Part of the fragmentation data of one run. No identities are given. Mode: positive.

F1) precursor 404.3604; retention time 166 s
404.362 999
59.063 401
387.229 123
369.333 104
387.303 82
363.269 79
369.358 72
327.258 64
260.157 60
88.114 56
121.064 55
351.220 47
334.266 46
328.321 45
369.236 40
369.250 40
97.102 37
387.261 37
386.350 37
348.244 35
387.184 33
273.253 31
95.084 30
126.106 28
214.992 27
211.132 27
363.208 26
369.302 24
346.325 23
111.114 20
133.096 14
123.078 14
387.335 12
362.978 12
363.075 12
346.312 12

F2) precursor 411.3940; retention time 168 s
411.399 999
59.062 194
393.324 47
393.377 44
132.137 37
393.360 30
327.081 23
310.306 19
353.331 18
312.332 17
289.179 17
95.085 14
393.288 14
375.359 14
310.207 12
109.104 12
88.108 11
337.327 10
324.331 10
309.219 10
135.076 10
301.124 10
263.071 9
81.071 9
102.128 8
394.368 8
376.324 8
369.139 8
351.145 8
329.223 8
264.129 7
231.152 6
183.053 6
375.326 5
365.191 5
151.144 5

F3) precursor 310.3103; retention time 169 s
310.313 999
293.174 121
279.153 77
228.230 63
149.022 59
293.206 55
265.186 53
237.112 50
292.285 47
205.082 40
292.302 40
191.114 38
166.090 36
250.192 33
265.163 30
101.062 30
292.158 24
155.085 23
152.112 23
172.173 18
161.994 18
83.089 17
81.068 17
138.083 16
293.251 16
252.171 15
166.160 12
135.120 11
57.073 10
145.098 6
59.061 5
121.026 5

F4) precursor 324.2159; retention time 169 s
324.214 999
149.023 536
279.163 496
205.090 268
289.184 129
223.104 108
223.145 93
307.269 48
306.273 48
222.126 41
263.988 34
139.015 32
240.144 32
181.060 28
85.037 25
282.186 23
254.147 22
59.058 21
81.066 12
69.070 11
121.106 8
83.087 6

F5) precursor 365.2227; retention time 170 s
365.222 999
140.144 675
58.068 349
226.179 194
348.313 186
308.789 184
320.293 184
252.191 165
253.095 157
252.092 125
251.083 108
347.295 71
235.078 58
252.726 51
167.141 45
363.699 45
347.204 44
253.109 42
309.301 41
57.080 35
347.331 33
151.096 32
149.060 32
149.022 31
305.201 31
305.245 31
151.149 29
163.110 22
135.117 20
236.070 18

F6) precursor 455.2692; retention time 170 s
321.209 999
455.274 911
395.249 165
414.266 75
59.064 74
395.279 51
368.358 45
414.288 34
354.227 29
438.389 27
397.375 26
438.359 23
88.122 20
85.026 20
414.254 19
335.229 17
437.355 15
419.257 15
413.250 15
437.468 11
395.086 11
135.084 11
368.338 11
189.017 10

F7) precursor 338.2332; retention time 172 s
59.062 999
60.065 185
60.084 164
296.153 66
182.095 52
296.201 50
135.108 45
133.103 45
123.117 43
83.085 35
321.285 35
321.303 35
88.107 18
306.274 17
149.026 12

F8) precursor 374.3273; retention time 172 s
357.300 999
339.291 894
265.253 659
374.332 566
247.241 236
283.265 145
149.132 94
135.116 78
121.102 71
326.330 53
151.147 42
95.087 41
83.086 36
81.071 36
97.102 36
109.105 35
55.057 32
93.071 27
139.115 23
107.084 23
123.120 19
143.146 18
247.264 17
69.071 17
97.061 17
256.309 16
163.157 16
191.174 15
137.132 14
356.164 14
111.081 13
153.133 12
263.269 12
125.135 11
163.145 11
111.119 10

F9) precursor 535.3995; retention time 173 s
257.303 999
256.300 994
535.398 123
526.894 34
280.101 20
133.086 14

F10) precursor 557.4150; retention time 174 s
374.100 999
358.074 914
257.299 565
279.098 510
373.103 499
284.049 475
356.080 443
458.205 302
374.113 272
133.080 271
357.079 266
256.297 226
372.099 181
89.062 133
548.899 110
540.273 109
57.070 106
88.114 88
283.067 79
268.996 77
135.076 55

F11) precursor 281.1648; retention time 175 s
151.028 999
150.027 804
149.023 508
281.166 223
207.093 190
206.088 85
205.082 52
122.030 46
121.029 40
123.035 28
239.156 21
57.072 17
123.117 14
127.093 13
58.073 13
109.102 12
198.157 11
264.158 10

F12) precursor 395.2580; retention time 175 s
395.260 999
377.346 170
378.248 97
135.079 87
149.059 68
378.328 55
378.264 48
321.227 45
311.136 44
167.149 40
363.317 36
282.156 31
377.131 24
151.143 23
321.204 22
231.173 19
161.090 16
121.100 14
353.946 12
59.062 10
84.077 6

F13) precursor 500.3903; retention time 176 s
500.385 999
256.297 381
257.300 169
59.065 77
483.398 66
88.116 66
465.388 43
447.430 42
400.213 40
175.103 40
483.357 22

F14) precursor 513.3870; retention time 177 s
513.381 999
453.198 584
504.865 562
240.230 490
256.303 312
133.084 258
295.204 152
403.373 142
392.751 140
384.232 139
504.885 119
270.284 87
257.309 85
71.087 45
495.372 39
59.059 14

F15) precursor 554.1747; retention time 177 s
371.103 999
355.071 863
554.177 519
267.000 262
223.066 222
281.049 196
207.033 182
537.426 133
537.157 119
519.118 91
503.103 64
341.027 63
256.300 55
73.053 46
297.081 39
221.090 26
191.000 24
297.099 20
519.162 20
257.300 18
104.110 18
177.116 15
513.270 13
221.134 13
494.354 13
343.310 11

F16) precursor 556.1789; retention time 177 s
373.101 999
371.120 456
539.273 366
256.295 362
283.045 307
355.085 281
225.063 224
357.068 219
356.078 203
223.060 198
371.223 192
539.415 154
224.070 136
244.257 129
282.056 125
267.000 122
257.307 106
209.025 96
371.093 96
521.155 76
225.047 75
371.247 64
317.096 59
372.091 32
372.108 32
268.991 27
133.082 19

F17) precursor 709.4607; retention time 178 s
709.458 999
700.946 777
256.301 84
637.864 58
257.304 49
256.315 27
701.461 27
691.422 27
629.375 26
622.447 26
335.254 23
379.287 20
589.284 19
291.240 17
133.079 15
674.440 13
247.196 12
195.041 11
177.121 10
85.098 9
133.095 9
253.142 8

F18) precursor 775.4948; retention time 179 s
775.495 999
766.983 425
715.462 66
291.224 50
731.196 32
715.235 31
654.278 30
247.205 28
539.238 27
767.468 27
715.269 16
633.166 15
59.062 11
257.309 9
757.537 8
616.473 7

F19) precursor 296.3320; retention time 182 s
149.023 999
296.331 391
279.158 201
205.085 187
121.028 30

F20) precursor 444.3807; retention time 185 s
444.383 999
427.345 226
59.063 215
185.114 171
427.373 158
309.214 135
384.254 129
325.318 79
310.228 77
310.211 66
363.290 63
121.099 48
409.348 44
385.224 43
324.234 39
88.111 31
427.266 23
102.126 22
386.367 22

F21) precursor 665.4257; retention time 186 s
656.918 999
291.233 51
550.476 51
256.294 43
657.398 42
585.347 39
247.202 25
387.310 21
133.086 19
71.086 18
121.058 18
121.067 18
238.939 17

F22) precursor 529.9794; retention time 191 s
529.983 999
473.920 207
140.143 67
417.300 32
417.852 27
58.067 13
443.317 12
494.239 5

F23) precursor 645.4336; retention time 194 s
301.140 999
645.434 259
367.283 124
301.077 37
585.405 10

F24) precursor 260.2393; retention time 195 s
260.237 999
98.975 279
158.996 117
140.002 80
159.032 76
147.103 49
160.112 46
200.059 38
200.020 31
133.088 30
132.080 17
54.988 13
146.093 12
119.070 11
243.123 10
219.068 8
219.051 7
219.086 7
225.186 6
219.020 6
161.117 6
177.070 6
174.133 5
148.112 5

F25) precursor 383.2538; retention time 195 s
323.227 999
383.252 578
301.141 422
324.236 48
323.291 29
366.346 27
341.234 23
309.206 22
310.316 19
81.074 18
157.099 18
365.321 17
348.335 15
124.109 15
171.119 14
88.108 13
348.357 13
325.287 13
282.276 12
59.062 11
203.140 10

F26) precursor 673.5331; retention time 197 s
329.243 999
673.541 746
282.315 135
638.470 123
367.278 95
613.489 93
283.317 60
367.257 50
655.504 38
548.041 35
484.361 25
227.118 23
395.229 22
389.264 22
364.378 21
294.220 19
282.339 19
395.287 15
389.282 15
381.226 15
331.135 14

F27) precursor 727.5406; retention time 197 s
667.521 999
443.268 166
309.211 126
727.534 96
607.498 70
383.252 47
689.485 46
323.219 22
365.248 15
335.126 15
342.366 13
667.581 12
365.141 12
649.514 12
337.333 12
301.135 11

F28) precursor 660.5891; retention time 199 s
270.315 999
660.590 658
391.284 31
149.022 10

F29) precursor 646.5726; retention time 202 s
256.299 999
646.574 437
270.317 82
377.244 61
301.144 24
376.276 23
339.292 22
302.147 20
368.383 19
367.280 17
586.252 14

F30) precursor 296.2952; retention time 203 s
149.023 999
296.295 498
279.158 205
205.085 187
121.028 31
268.300 12

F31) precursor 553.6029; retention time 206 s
270.315 999
553.598 129
284.287 12
270.275 11
184.075 10

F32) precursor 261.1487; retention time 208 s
98.974 999
244.173 327
158.993 141
201.062 119
200.061 79
141.041 66

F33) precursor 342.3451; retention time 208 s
301.141 999
284.295 339
59.063 146
324.360 110
282.314 83
99.008 63
117.018 52
324.324 50
325.312 35
301.070 31
300.328 28
284.323 22
230.156 18
229.145 14
100.011 13
118.026 11

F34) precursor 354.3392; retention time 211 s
354.340 999
336.362 334
336.323 263
337.322 156
284.294 83
59.063 39
103.076 33
252.174 31
296.321 26
337.234 23
137.094 22
83.088 20
97.105 19
281.242 18
294.276 18
109.103 18
309.314 18
319.291 17
337.216 16
55.056 15
125.132 15
69.070 15
95.084 15
270.306 15
179.137 14
178.151 14
152.141 14
318.312 14
71.088 14
88.112 13
57.070 13
336.219 12
155.106 11
124.112 11
102.093 11
84.082 11

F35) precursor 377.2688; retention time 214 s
377.264 999
256.961 894
149.022 642
360.319 366
342.310 247
261.151 204
217.052 155
247.135 149
317.025 127
215.145 116
57.074 109
279.153 97
98.977 78
341.295 78
214.960 77
261.035 76
261.052 68
71.089 68
255.170 67
113.127 67
279.041 35
228.936 32
85.102 29
71.085 27
359.304 20
342.288 19
153.065 13
107.053 11

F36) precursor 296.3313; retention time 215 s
296.331 999
149.023 763
279.159 179
205.086 146
121.028 19
97.103 17
83.086 17
55.057 15
69.072 15
57.072 11

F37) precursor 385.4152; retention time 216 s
88.113 999
385.414 440
298.311 191
367.376 14
368.383 11

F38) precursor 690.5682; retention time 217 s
690.567 999
299.314 158
298.311 128
300.316 62
630.550 33
393.291 32
392.289 8
673.332 8
575.517 7
553.288 7
299.363 6
149.028 6

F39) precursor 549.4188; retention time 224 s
549.413 999
489.252 596
271.318 326
270.314 288
540.900 261
317.105 164
270.275 87
271.287 71
133.085 66
414.752 59
547.329 57
204.981 56
377.126 48
177.111 46
413.265 40
89.061 35
273.118 34
205.086 29
377.147 25
531.400 23
406.227 20
406.253 20
540.932 20
335.107 19
490.266 17
460.216 16
353.224 14
341.334 14
167.078 13
246.994 12
239.152 12
532.436 12
414.777 10
384.327 10
160.984 10
85.101 9

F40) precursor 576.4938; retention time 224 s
298.347 999
298.309 398
576.496 352
279.160 69
149.022 51
205.084 33
281.167 16
279.097 12
279.089 11

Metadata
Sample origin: Mus musculus
Strain: C57BL/6
Treatment: high-fat diet, diet reversed to control
Time: 24 weeks of age
Material: sciatic nerve
Title: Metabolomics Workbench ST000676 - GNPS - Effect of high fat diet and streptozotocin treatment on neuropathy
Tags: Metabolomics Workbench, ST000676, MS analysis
